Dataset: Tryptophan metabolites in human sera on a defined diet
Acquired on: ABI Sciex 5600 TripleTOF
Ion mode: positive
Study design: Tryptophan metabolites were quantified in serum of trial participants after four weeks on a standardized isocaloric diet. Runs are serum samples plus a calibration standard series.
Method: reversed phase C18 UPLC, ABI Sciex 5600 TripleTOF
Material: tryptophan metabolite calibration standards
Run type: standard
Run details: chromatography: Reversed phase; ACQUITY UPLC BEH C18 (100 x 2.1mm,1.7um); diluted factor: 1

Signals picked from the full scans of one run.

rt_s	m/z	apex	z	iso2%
754	98.970	1.5e3	-	-
754	143.974	7.8e2	-	-
754	108.090	6.3e2	-	-
754	114.102	4.8e2	-	-
754	171.118	4.0e2	-	-
754	117.971	4.0e2	-	-
754	220.138	3.7e2	-	-
754	213.136	3.5e2	-	-
754	205.110	3.4e2	-	-
754	109.110	3.4e2	-	-
754	90.515	2.9e2	-	-
754	307.225	2.8e2	-	-
754	229.226	2.8e2	-	-
754	207.158	2.6e2	-	-
754	215.150	2.5e2	-	-
754	179.126	2.5e2	-	-
754	243.913	2.5e2	-	-
754	97.975	2.5e2	-	-
754	135.059	2.4e2	-	-
754	141.998	2.3e2	-	-
757	277.212	3.5e2	-	-
759	269.209	2.3e2	-	-
759	267.157	2.3e2	-	-
761	349.036	8.8e2	-	-
761	351.033	8.2e2	-	-
761	329.048	7.2e2	-	-
761	251.031	4.1e2	-	-
761	98.992	2.8e2	-	-
766	55.010	2.6e2	-	-
771	181.142	3.9e2	-	-
771	195.160	3.6e2	-	-
782	163.129	5.9e2	-	-
784	437.251	9.7e3	-	-
784	453.227	1.4e3	-	-
784	209.214	2.7e2	-	-
784	278.243	2.4e2	-	-
787	195.123	3.4e3	1	-
787	167.088	3.0e3	-	-
787	168.092	6.7e2	-	-
787	123.092	2.3e2	-	-
787	95.057	2.3e2	-	-
789	249.213	2.9e2	-	-
794	237.176	3.3e2	-	-
794	279.228	2.9e2	-	-
796	310.275	3.0e2	-	-
796	186.206	2.5e2	-	-
798	337.147	1.4e3	-	-
798	261.166	4.8e2	-	-
800	261.161	3.2e2	-	-
800	149.074	3.1e2	-	-
803	307.227	4.9e2	-	-
803	223.138	4.1e2	-	-
803	239.120	3.3e2	-	-
805	275.196	1.6e3	1	-
805	253.210	1.2e3	-	-
805	349.229	2.9e2	-	-
805	255.226	2.3e2	-	-
812	251.194	5.2e2	-	-
819	250.207	1.0e3	-	-
819	441.355	7.4e2	-	-
819	228.223	6.2e2	-	-
819	392.338	6.1e2	-	-
819	211.135	5.3e2	-	-
819	279.193	5.0e2	-	-
819	415.328	3.8e2	-	-
819	371.151	3.6e2	-	-
819	436.400	3.4e2	-	-
819	236.196	3.4e2	-	-
819	419.369	3.3e2	-	-
819	383.339	3.0e2	-	-
819	237.138	2.7e2	-	-
819	226.206	2.5e2	-	-
819	279.127	2.4e2	-	-
819	199.117	2.4e2	-	-
819	300.181	2.4e2	-	-
819	171.119	2.3e2	-	-
819	309.243	2.2e2	-	-
819	336.170	2.2e2	-	-
821	255.224	5.7e2	-	-
821	207.198	3.8e2	-	-
821	234.119	2.6e2	-	-
826	327.118	3.8e2	-	-
828	237.212	3.3e2	-	-
833	319.266	3.1e2	-	-
840	261.163	5.1e2	-	-
840	265.211	3.2e2	-	-
840	255.228	2.7e2	-	-
840	263.231	2.5e2	-	-
840	339.260	2.4e2	-	-
842	235.197	8.5e2	-	-
844	249.214	3.8e2	-	-
844	253.246	3.0e2	-	-
849	293.245	3.6e2	1	-
849	221.178	2.4e2	-	-
851	277.214	1.2e3	-	-
851	262.176	6.9e2	-	-
851	203.131	5.6e2	-	-
851	163.093	4.6e2	-	-
851	161.114	4.5e2	-	-
851	278.218	4.1e2	-	-
853	365.183	1.9e3	1	-
853	269.242	9.4e2	1	-
853	436.398	3.2e2	-	-
856	357.307	9.6e2	-	-
856	313.275	7.8e2	-	-
858	401.340	7.4e2	-	-
858	445.372	5.4e2	-	-
860	335.168	1.1e4	-	-
860	336.171	5.6e3	-	-
860	313.183	4.1e3	1	-
860	205.109	3.7e3	1	-
860	149.039	3.3e3	1	-
860	351.144	1.9e3	1	-
860	91.062	1.5e3	-	-
860	358.248	1.4e3	-	-
860	321.282	6.5e2	-	-
860	349.229	4.9e2	-	-
860	317.248	3.9e2	-	-
860	371.149	3.6e2	-	-
860	295.188	3.1e2	-	-
860	215.151	2.6e2	-	-
860	241.281	2.6e2	-	-
860	281.207	2.3e2	-	-
863	219.200	2.2e3	1	-
865	291.265	5.3e2	-	-
865	269.281	2.7e2	-	-
867	284.329	2.3e2	-	-
872	301.179	6.1e3	1	-
872	279.193	9.7e2	1	-
872	369.232	3.2e2	-	-
881	257.279	4.9e2	-	-
881	395.271	3.5e2	-	-
881	55.012	3.3e2	-	-
883	383.342	2.3e2	-	-
886	305.194	6.3e2	1	-
886	69.050	3.9e2	-	-
886	419.369	3.7e2	1	-
886	385.359	2.8e2	-	-
890	413.320	6.2e3	-	-
890	122.108	2.9e3	1	-
890	124.099	1.1e3	1	-
890	219.200	1.0e3	1	-
890	108.090	1.0e3	1	-
890	98.970	9.7e2	-	-
890	124.976	9.2e2	-	-
890	67.034	9.0e2	-	-
890	217.130	8.6e2	-	-
890	80.056	8.3e2	-	-
890	173.097	7.7e2	-	-
890	126.973	5.8e2	1	26
890	114.102	5.2e2	-	-
890	150.143	4.6e2	-	-
890	69.999	4.2e2	-	-
890	136.126	4.1e2	-	-
890	55.045	4.0e2	-	-
890	100.965	3.9e2	-	-
890	99.978	3.3e2	-	-
890	130.063	3.1e2	-	-
890	90.515	2.9e2	-	-
890	84.004	2.8e2	-	-
890	136.075	2.6e2	-	-
895	311.218	2.5e2	-	-
899	163.129	1.3e3	-	-
899	283.260	8.4e2	-	-
906	188.076	3.4e2	-	-
906	385.232	2.7e2	-	-
906	194.140	2.4e2	-	-
911	391.335	2.4e3	1	-
911	414.324	2.3e3	1	-
911	441.356	9.8e2	1	-
911	321.281	5.2e2	-	-
911	331.266	4.9e2	-	-
911	436.400	4.4e2	1	-
911	239.118	4.1e2	-	-
911	281.282	4.1e2	-	-
911	341.351	3.7e2	-	-
911	371.149	3.4e2	-	-
911	383.348	3.3e2	-	-
911	489.427	3.1e2	-	-
911	255.228	2.7e2	-	-
911	279.129	2.6e2	-	-
911	167.052	2.3e2	-	-
913	283.298	9.8e2	1	-
913	265.285	9.1e2	1	-
913	311.221	3.8e2	-	-
913	429.298	3.8e2	1	-
913	349.229	3.3e2	-	-
913	345.281	2.8e2	-	-
913	301.180	2.6e2	-	-
913	327.217	2.5e2	-	-
913	199.117	2.5e2	-	-
913	273.200	2.2e2	-	-
915	220.138	2.7e2	-	-
922	337.202	2.9e2	-	-
925	315.214	1.1e3	-	-
925	117.081	4.3e2	-	-
927	425.271	6.2e2	-	-
927	336.172	2.6e2	-	-
927	255.228	2.5e2	-	-
929	309.242	2.5e3	-	-
929	111.127	5.0e2	-	-
929	199.192	4.9e2	-	-
929	393.346	3.9e2	-	-
932	305.195	6.5e2	-	-
936	429.374	1.1e3	1	14
936	473.407	1.1e3	1	-
936	386.347	2.2e2	-	-
938	327.242	2.3e2	-	-
945	413.320	7.4e3	-	-
945	391.335	3.1e3	-	-
945	56.053	2.4e3	1	-
945	52.021	6.9e2	-	-
945	55.045	5.9e2	-	-
945	415.326	4.2e2	-	-
945	419.368	3.4e2	-	-
945	69.999	3.0e2	-	-
945	313.185	2.8e2	-	-
945	84.004	2.6e2	-	-
945	371.361	2.5e2	-	-
945	349.227	2.3e2	-	-
952	297.278	5.3e2	-	-
968	341.347	8.2e2	1	-
968	359.359	4.7e2	1	-
968	415.329	3.1e2	-	-
968	381.345	2.5e2	-	-
973	255.227	1.5e3	2	-
975	354.298	2.8e2	-	-
982	261.162	4.7e2	-	-
982	336.170	2.2e2	-	-
989	333.319	2.4e2	-	-
991	387.303	2.4e2	-	-
998	355.327	5.7e2	-	-
998	311.293	3.5e2	-	-
1001	441.355	6.0e2	-	-
1001	371.275	3.1e2	-	-
1003	443.392	1.8e3	1	-
1003	338.384	1.7e3	1	6
1003	399.360	9.8e2	1	-
1003	305.194	6.1e2	-	-
1003	383.342	2.4e2	-	-
1005	487.424	2.1e3	1	-
1005	427.300	9.6e2	-	-
1005	482.468	7.1e2	-	-
1005	421.405	3.2e2	-	-
1005	283.209	3.1e2	-	-
1005	371.360	3.0e2	-	-
1005	438.432	2.9e2	-	-
1005	235.197	2.2e2	-	-
1005	377.377	2.2e2	-	-
1014	256.294	5.2e2	-	-
1014	223.132	2.6e2	-	-
1014	401.356	2.4e2	-	-
1017	55.012	3.3e2	-	-
1019	217.130	7.9e2	-	-
1019	394.350	4.9e2	-	-
1019	205.108	3.0e2	-	-
1021	371.363	4.9e2	-	-
1026	355.327	2.4e2	-	-
1028	122.108	2.8e3	1	-
1028	124.099	1.1e3	-	-
1028	124.976	6.6e2	-	-
1028	332.158	6.2e2	-	-
1028	358.179	4.7e2	1	-
1028	239.116	3.2e2	-	-
1028	143.973	3.1e2	-	-
1028	118.097	2.9e2	-	-
1028	136.075	2.7e2	-	-
1028	90.514	2.5e2	-	-
1028	199.118	2.3e2	-	-
1030	391.335	5.2e4	1	5
1030	149.039	8.0e3	1	-
1030	279.193	6.7e3	1	3
1030	261.180	5.4e3	1	-
1030	113.143	2.6e3	1	-
1030	167.052	1.4e3	1	-
1030	351.295	1.4e3	1	-
1030	283.297	6.1e2	1	-
1030	317.146	4.9e2	1	-
1030	265.285	4.2e2	-	-
1030	205.109	3.5e2	-	-
1030	313.183	3.4e2	-	-
1030	69.999	3.4e2	-	-
1030	334.153	3.1e2	-	-
1033	413.319	7.2e4	1	6
1033	436.399	3.5e3	1	-
1033	429.297	2.0e3	1	13
1033	481.318	3.2e2	1	-
1033	412.021	2.4e2	-	-
1035	441.355	7.3e2	1	-
1035	412.012	6.2e2	-	-
1035	419.370	4.7e2	1	-
1035	489.427	3.0e2	-	-
1035	367.346	2.8e2	-	-
1035	301.181	2.6e2	-	-
1035	429.376	2.5e2	-	-
1035	313.313	2.3e2	-	-
1040	335.167	1.0e3	1	-
1040	357.192	3.7e2	-	-
1040	341.137	2.3e2	-	-
1040	235.196	2.3e2	-	-
1042	305.194	8.0e2	-	-
1042	186.079	6.8e2	-	-
1042	349.228	3.4e2	-	-
1042	236.196	3.1e2	-	-
1042	371.149	2.8e2	-	-
1042	158.979	2.7e2	-	-
1042	300.182	2.6e2	-	-
1042	315.215	2.6e2	-	-
1042	241.281	2.6e2	-	-
1042	271.149	2.4e2	-	-
1044	108.090	9.9e2	-	-
1044	195.123	6.9e2	-	-
1044	173.097	6.9e2	-	-
1044	228.222	4.7e2	1	-
1044	123.111	3.8e2	-	-
1044	219.199	3.8e2	-	-
1044	90.515	2.3e2	-	-
1053	270.312	1.1e3	1	-
1063	188.075	2.6e2	-	-
1067	313.314	5.8e2	-	-
1067	331.327	2.6e2	-	-
1076	427.300	4.8e2	-	-
1079	90.515	2.7e2	-	-
1086	413.321	8.4e3	1	6
1086	391.335	3.3e3	-	-
1086	60.048	3.0e3	-	-
1086	335.167	9.5e2	-	-
1086	305.195	7.2e2	-	-
1086	279.193	5.2e2	-	-
1086	457.410	5.1e2	1	-
1086	436.399	4.5e2	-	-
1086	123.110	3.7e2	-	-
1086	369.346	3.4e2	-	-
1086	69.999	3.3e2	-	-
1086	130.062	2.7e2	-	-
1086	84.003	2.3e2	-	-
1086	301.182	2.3e2	-	-
1086	315.214	2.2e2	-	-
1122	385.357	2.7e2	-	-
1127	349.229	2.9e2	-	-
1134	300.182	2.8e2	-	-
1141	419.369	3.5e2	-	-
1150	61.012	2.4e2	-	-
1152	84.966	1.3e3	-	-
1152	124.976	8.7e2	-	-
1152	98.970	8.1e2	-	-
1152	144.011	5.5e2	-	-
1152	161.029	4.9e2	-	-
1152	126.973	4.7e2	-	-
1152	115.974	4.7e2	-	-
1152	239.118	4.4e2	-	-
1152	125.998	4.1e2	-	-
1152	100.965	4.0e2	-	-
1152	214.943	3.4e2	-	-
1152	99.977	2.9e2	-	-
1152	110.019	2.4e2	-	-
1152	182.982	2.3e2	-	-
1152	97.962	2.3e2	-	-
1155	313.185	2.8e2	1	-
1155	140.082	2.5e2	-	-
